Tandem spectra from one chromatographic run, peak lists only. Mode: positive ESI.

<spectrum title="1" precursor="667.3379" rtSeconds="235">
<masses>123.048 373.194 466.242 467.247 469.249 499.275 510.214 635.310 636.315 637.298</masses>
<heights>30 33 96 100 34 40 35 79 38 36</heights>
</spectrum>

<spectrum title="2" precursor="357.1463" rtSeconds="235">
<masses>126.091 131.090 180.102 214.927 230.933 238.060 273.845 287.082 293.999 315.222</masses>
<heights>100 60 52 56 54 66 59 61 54 65</heights>
</spectrum>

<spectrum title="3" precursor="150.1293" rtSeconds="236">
<masses>91.051 93.074 103.055 105.073 116.929 119.076 120.080 134.099 135.105 150.131</masses>
<heights>15 10 21 16 16 10 16 23 100 14</heights>
</spectrum>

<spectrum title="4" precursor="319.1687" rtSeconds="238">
<masses>166.090 194.083 205.096 207.033 241.080 255.932 281.045 291.038 296.918 300.891</masses>
<heights>86 56 62 58 100 60 62 59 83 60</heights>
</spectrum>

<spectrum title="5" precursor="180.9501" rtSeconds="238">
<masses>97.969 116.931 122.952 139.003 140.960 156.977 158.970 162.985 171.039 176.980</masses>
<heights>56 31 100 34 46 31 34 41 34 34</heights>
</spectrum>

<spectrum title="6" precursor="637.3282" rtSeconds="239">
<masses>233.105 313.926 343.163 344.175 345.182 445.519 468.256 469.261 512.256 637.326</masses>
<heights>20 22 37 85 28 19 26 25 29 100</heights>
</spectrum>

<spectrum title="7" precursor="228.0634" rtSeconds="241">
<masses>126.090 154.073 157.069 163.079 166.072 172.077 175.077 184.080 192.945 206.054</masses>
<heights>27 44 22 50 33 31 100 32 21 32</heights>
</spectrum>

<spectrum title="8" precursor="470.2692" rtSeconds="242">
<masses>126.095 180.102 332.872 344.176 345.130 345.184 346.189 347.196 428.848 470.268</masses>
<heights>16 15 11 11 11 100 24 17 11 50</heights>
</spectrum>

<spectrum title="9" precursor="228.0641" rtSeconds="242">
<masses>97.991 128.065 157.067 167.088 176.115 178.054 182.052 185.061 186.965 212.924</masses>
<heights>50 31 100 33 31 30 36 46 68 56</heights>
</spectrum>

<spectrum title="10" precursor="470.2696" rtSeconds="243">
<masses>166.089 171.047 324.031 336.366 344.190 345.187 346.182 370.881 428.846 470.273</masses>
<heights>19 18 19 20 19 100 21 26 26 46</heights>
</spectrum>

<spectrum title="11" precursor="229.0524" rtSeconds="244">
<masses>100.996 116.021 127.058 127.101 128.067 129.064 157.068 186.953 188.152 193.092</masses>
<heights>48 48 100 46 85 76 93 46 48 51</heights>
</spectrum>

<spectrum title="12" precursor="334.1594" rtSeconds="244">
<masses>169.106 180.102 208.039 210.115 211.116 223.989 276.895 290.900 294.900 297.913</masses>
<heights>9 12 10 100 27 9 20 11 10 8</heights>
</spectrum>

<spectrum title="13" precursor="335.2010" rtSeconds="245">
<masses>136.079 182.068 210.115 211.116 214.903 258.882 261.917 290.898 294.908 312.914</masses>
<heights>31 20 100 41 20 40 19 20 26 26</heights>
</spectrum>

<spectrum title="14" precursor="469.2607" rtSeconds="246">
<masses>124.083 134.087 177.118 180.101 303.177 347.164 352.876 356.989 375.031 410.936</masses>
<heights>69 69 53 89 71 100 62 54 59 53</heights>
</spectrum>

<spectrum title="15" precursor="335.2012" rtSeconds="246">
<masses>141.010 152.951 191.037 203.037 203.097 210.117 214.064 232.926 290.912 296.908</masses>
<heights>40 29 36 33 32 100 33 38 39 42</heights>
</spectrum>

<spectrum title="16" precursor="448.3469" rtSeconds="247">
<masses>161.137 255.214 266.072 273.226 274.224 325.163 386.855 430.337 431.340 448.344</masses>
<heights>18 36 17 41 16 17 18 100 47 27</heights>
</spectrum>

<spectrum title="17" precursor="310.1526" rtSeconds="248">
<masses>165.945 230.935 251.099 254.047 263.083 264.084 270.920 287.939 291.034 299.908</masses>
<heights>45 47 53 47 100 55 62 45 49 76</heights>
</spectrum>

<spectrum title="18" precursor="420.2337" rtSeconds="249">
<masses>126.092 149.062 285.923 294.344 295.147 296.149 297.148 312.349 336.859 404.215</masses>
<heights>15 9 8 8 100 17 8 9 9 9</heights>
</spectrum>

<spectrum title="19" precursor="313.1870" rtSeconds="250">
<masses>110.063 126.091 180.103 182.111 224.901 242.921 270.912 278.915 285.160 307.203</masses>
<heights>59 100 58 50 47 48 50 62 64 62</heights>
</spectrum>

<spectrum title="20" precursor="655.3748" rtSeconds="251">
<masses>466.230 467.255 468.776 498.265 499.270 530.290 591.321 592.335 593.331 617.349</masses>
<heights>11 15 11 100 65 17 28 32 16 17</heights>
</spectrum>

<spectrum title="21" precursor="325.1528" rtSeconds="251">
<masses>126.094 136.046 189.087 205.073 207.156 231.940 262.950 290.895 308.174 317.151</masses>
<heights>100 27 33 29 28 29 30 29 30 30</heights>
</spectrum>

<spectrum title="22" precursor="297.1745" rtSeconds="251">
<masses>124.077 125.084 126.092 166.087 167.091 178.090 180.105 272.158 285.163 286.169</masses>
<heights>25 18 100 90 23 27 29 28 35 18</heights>
</spectrum>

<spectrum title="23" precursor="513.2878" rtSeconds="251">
<masses>133.088 221.142 326.160 370.076 373.103 419.024 434.162 435.191 472.579 511.231</masses>
<heights>100 60 97 47 44 41 66 60 75 52</heights>
</spectrum>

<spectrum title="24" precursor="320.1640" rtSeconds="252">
<masses>126.092 219.078 246.082 257.189 281.899 289.153 296.927 310.160 310.662 316.938</masses>
<heights>100 34 40 40 69 45 50 55 48 40</heights>
</spectrum>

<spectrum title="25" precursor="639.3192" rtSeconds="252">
<masses>345.174 389.151 470.248 492.260 514.237 515.233 595.344 618.357 637.296 639.319</masses>
<heights>19 34 30 18 100 21 23 15 21 44</heights>
</spectrum>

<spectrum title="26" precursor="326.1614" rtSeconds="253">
<masses>126.091 182.945 205.070 221.948 232.923 244.026 244.923 262.933 263.097 270.064</masses>
<heights>100 39 37 36 42 36 57 81 40 40</heights>
</spectrum>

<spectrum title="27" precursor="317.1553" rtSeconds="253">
<masses>126.093 180.952 214.084 231.891 232.940 235.084 240.905 253.147 258.076 278.908</masses>
<heights>100 87 75 84 83 73 75 75 81 85</heights>
</spectrum>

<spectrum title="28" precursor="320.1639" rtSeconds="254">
<masses>117.070 126.090 197.130 199.151 227.147 239.181 243.141 257.191 258.196 285.189</masses>
<heights>33 54 40 59 31 44 31 100 44 44</heights>
</spectrum>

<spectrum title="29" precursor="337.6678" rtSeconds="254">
<masses>126.093 210.119 264.122 276.898 292.912 294.905 312.914 312.942 326.160 327.165</masses>
<heights>100 29 34 23 23 23 21 29 44 30</heights>
</spectrum>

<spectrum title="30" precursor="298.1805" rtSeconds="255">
<masses>126.096 208.964 232.931 238.926 240.896 247.915 253.144 269.917 280.238 285.164</masses>
<heights>81 86 78 85 83 92 97 90 90 100</heights>
</spectrum>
